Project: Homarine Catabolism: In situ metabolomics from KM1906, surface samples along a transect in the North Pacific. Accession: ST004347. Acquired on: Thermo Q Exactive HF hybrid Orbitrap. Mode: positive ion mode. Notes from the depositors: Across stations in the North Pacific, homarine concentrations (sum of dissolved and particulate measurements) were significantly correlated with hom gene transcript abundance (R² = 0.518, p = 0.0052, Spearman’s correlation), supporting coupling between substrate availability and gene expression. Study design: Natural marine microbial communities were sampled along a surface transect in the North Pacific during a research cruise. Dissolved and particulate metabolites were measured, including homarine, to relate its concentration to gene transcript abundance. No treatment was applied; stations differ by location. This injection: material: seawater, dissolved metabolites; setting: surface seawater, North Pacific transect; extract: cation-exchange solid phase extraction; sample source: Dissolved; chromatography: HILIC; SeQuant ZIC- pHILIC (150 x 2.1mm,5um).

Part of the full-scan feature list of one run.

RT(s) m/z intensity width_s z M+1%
961 77.039 3.6e4 9 - -
961 462.147 1.7e4 14 - -
962 447.348 1.7e4 34 - -
962 513.947 1.5e4 44 - -
963 124.041 1.9e4 20 - -
964 133.097 2.8e4 39 - -
964 504.862 2.6e4 73 - -
964 495.936 1.9e4 52 - -
964 172.097 1.5e4 30 - -
965 73.077 1.8e4 8 - -
965 72.045 1.5e4 50 - -
966 313.984 4.2e4 36 - -
966 354.051 1.5e4 55 - -
968 135.067 2.0e4 25 - -
969 144.081 2.7e4 24 - -
969 522.873 2.6e4 75 - -
969 656.846 2.2e4 41 - -
969 379.902 1.7e4 35 - -
969 213.278 1.5e4 60 - -
970 162.907 3.5e4 74 - -
970 106.972 2.7e4 8 - -
970 159.023 2.3e4 15 - -
970 113.046 1.8e4 10 - -
970 97.051 1.7e4 18 - -
970 106.066 1.6e4 22 - -
970 120.081 1.5e4 17 - -
970 166.065 1.5e4 61 - -
970 124.040 1.5e4 21 - -
970 208.128 1.4e4 41 - -
971 107.061 2.1e4 16 - -
971 93.070 1.6e4 9 - -
972 323.910 2.5e4 110 - -
972 136.076 1.8e4 61 - -
972 86.097 1.6e4 115 - -
972 369.135 1.6e4 42 - -
972 288.290 1.6e4 18 - -
972 84.081 1.6e4 15 - -
973 77.039 4.3e4 11 - -
973 294.973 1.9e4 10 - -
973 213.078 1.6e4 23 - -
974 96.056 4.3e4 22 - -
974 678.828 1.6e4 29 - -
974 82.053 1.6e4 12 - -
974 126.092 1.5e4 62 - -
975 382.877 6.5e4 181 - -
975 578.868 2.8e4 51 - -
975 148.112 2.2e4 62 - -
975 476.892 2.0e4 94 - -
975 70.041 2.0e4 21 - -
975 240.884 1.9e4 54 - -
975 84.045 1.7e4 33 - -
975 340.349 1.6e4 52 - -
975 101.080 1.6e4 49 - -
975 214.906 1.6e4 69 - -
975 159.149 1.5e4 135 - -
976 216.160 1.7e4 119 - -
976 660.818 1.5e4 22 - -
976 232.114 1.5e4 17 - -
976 66.035 1.4e4 22 - -
977 193.002 1.5e4 8 - -
977 136.112 1.4e4 11 - -
977 108.056 1.4e4 12 - -
979 182.027 1.6e4 31 - -
980 73.040 2.1e4 79 - -
981 443.899 1.6e4 23 - -
981 119.040 1.6e4 14 - -
981 129.957 1.6e4 23 - -
982 470.939 2.0e4 85 - -
982 128.082 1.6e4 48 - -
983 124.042 2.0e4 13 - -
983 416.862 1.8e4 114 - -
984 397.916 4.9e4 177 - -
984 99.067 2.3e4 28 - -
984 423.870 1.5e4 8 - -
984 279.903 1.5e4 15 - -
985 141.114 3.5e4 118 - -
985 179.064 2.0e4 31 - -
987 93.071 1.6e4 8 - -
987 364.867 1.5e4 19 - -
988 89.060 2.0e4 75 - -
988 84.058 1.7e4 51 - -
989 184.889 3.7e4 69 - -
989 266.915 1.8e4 39 - -
989 82.053 1.6e4 16 - -
989 166.065 1.5e4 58 - -
990 479.864 2.6e4 89 - -
990 480.862 1.7e4 11 - -
990 150.092 1.5e4 32 - -
991 178.123 1.5e4 69 - -
992 124.097 1.8e4 65 - -
993 582.840 2.5e4 124 - -
993 130.061 1.8e4 20 - -
993 228.105 1.8e4 37 - -
993 109.077 1.8e4 127 - -
994 244.933 4.1e4 166 - -
994 517.905 1.7e4 22 - -
994 170.118 1.6e4 8 - -
994 156.991 1.5e4 26 - -
995 390.965 4.4e4 81 - -
995 552.872 2.6e4 17 - -
995 362.929 2.6e4 144 - -
995 444.895 2.2e4 104 - -
995 127.112 1.5e4 29 - -
995 229.199 1.5e4 15 - -
996 395.920 4.7e4 168 - -
996 230.175 2.1e4 59 - -
996 116.082 1.5e4 8 - -
997 381.881 1.9e4 129 - -
997 124.041 1.5e4 20 - -
998 416.374 1.5e4 64 - -
998 140.107 1.5e4 59 - -
998 171.960 1.4e4 14 - -
999 560.815 1.6e4 10 - -
999 296.918 1.4e4 7 - -
1000 521.876 1.5e4 19 - -
1001 398.914 2.6e4 58 - -
1001 164.107 1.6e4 8 - -
1001 384.403 1.5e4 23 - -
1002 318.939 5.0e4 113 - -
1002 357.974 2.1e4 49 - -
1002 660.817 1.7e4 17 - -
1002 121.102 1.5e4 16 - -
1003 344.893 2.7e4 106 - -
1003 379.902 1.5e4 38 - -
1003 227.201 1.5e4 71 - -
1003 360.181 1.4e4 24 - -
1003 338.885 1.4e4 9 - -
1004 475.894 2.9e4 71 - -
1004 383.877 2.1e4 129 - -
1004 172.133 1.5e4 53 - -
1004 178.036 1.4e4 9 - -
1004 484.871 1.4e4 34 - -
1006 174.113 1.5e4 143 - -
1006 143.011 1.5e4 31 - -
1006 119.040 1.5e4 7 - -
1008 125.108 1.8e4 131 - -
1008 121.102 1.6e4 15 - -
1008 63.064 1.5e4 14 - -
1008 155.071 1.5e4 8 - -
1009 137.057 2.3e4 12 - -
1009 97.051 2.1e4 11 - -
1009 70.041 1.9e4 25 - -
1009 107.061 1.8e4 10 - -
1009 144.081 1.7e4 28 - -
1009 499.894 1.6e4 10 - -
1009 215.164 1.6e4 24 - -
1009 158.118 1.6e4 4 - -
1009 172.097 1.4e4 41 - -
1010 227.277 2.1e4 62 - -
1010 182.165 1.8e4 19 - -
1010 157.123 1.6e4 71 - -
1011 354.052 1.4e4 7 - -
1012 71.050 1.4e4 21 - -
1013 111.081 1.8e4 85 - -
1014 124.041 2.0e4 10 - -
1014 280.163 1.5e4 38 - -
1015 159.023 1.5e4 12 - -
1015 101.080 1.5e4 17 - -
1016 364.867 1.6e4 18 - -
1016 304.937 1.5e4 31 - -
1017 404.859 2.2e4 54 - -
1017 109.065 1.8e4 150 - -
1017 73.077 1.6e4 29 - -
1017 123.081 1.5e4 7 - -
1019 233.123 1.8e4 5 - -
1019 178.123 1.5e4 35 - -
1021 421.874 1.8e4 98 - -
1021 153.128 1.5e4 23 - -
1021 249.185 1.4e4 15 - -
1022 115.076 2.0e4 131 - -
1022 93.070 1.8e4 121 - -
1022 495.935 1.5e4 11 - -
1023 478.866 5.9e4 180 - -
1023 502.882 2.4e4 13 - -
1023 462.147 1.8e4 55 - -
1023 119.040 1.6e4 33 - -
1023 340.268 1.5e4 17 - -
1024 122.007 3.6e4 101 - -
1024 139.076 1.7e4 212 - -
1024 93.041 1.5e4 26 - -
1025 482.837 2.8e4 41 - -
1025 124.041 1.8e4 25 - -
1025 384.404 1.6e4 33 - -
1025 604.822 1.4e4 69 - -
1025 189.114 1.4e4 5 - -
1026 77.039 4.2e4 64 - -
1027 351.938 1.9e4 58 - -
1028 232.114 1.6e4 44 - -
1028 180.102 1.4e4 6 - -
1029 211.062 1.5e4 23 - -
1030 360.181 1.7e4 20 - -
1030 340.349 1.6e4 24 - -
1030 317.943 1.6e4 13 - -
1030 150.092 1.4e4 32 - -
1031 200.968 1.6e4 23 - -
1031 214.180 1.5e4 7 - -
1031 303.904 1.4e4 53 - -
1032 279.903 1.9e4 68 - -
1032 170.118 1.6e4 21 - -
1032 172.097 1.4e4 12 - -
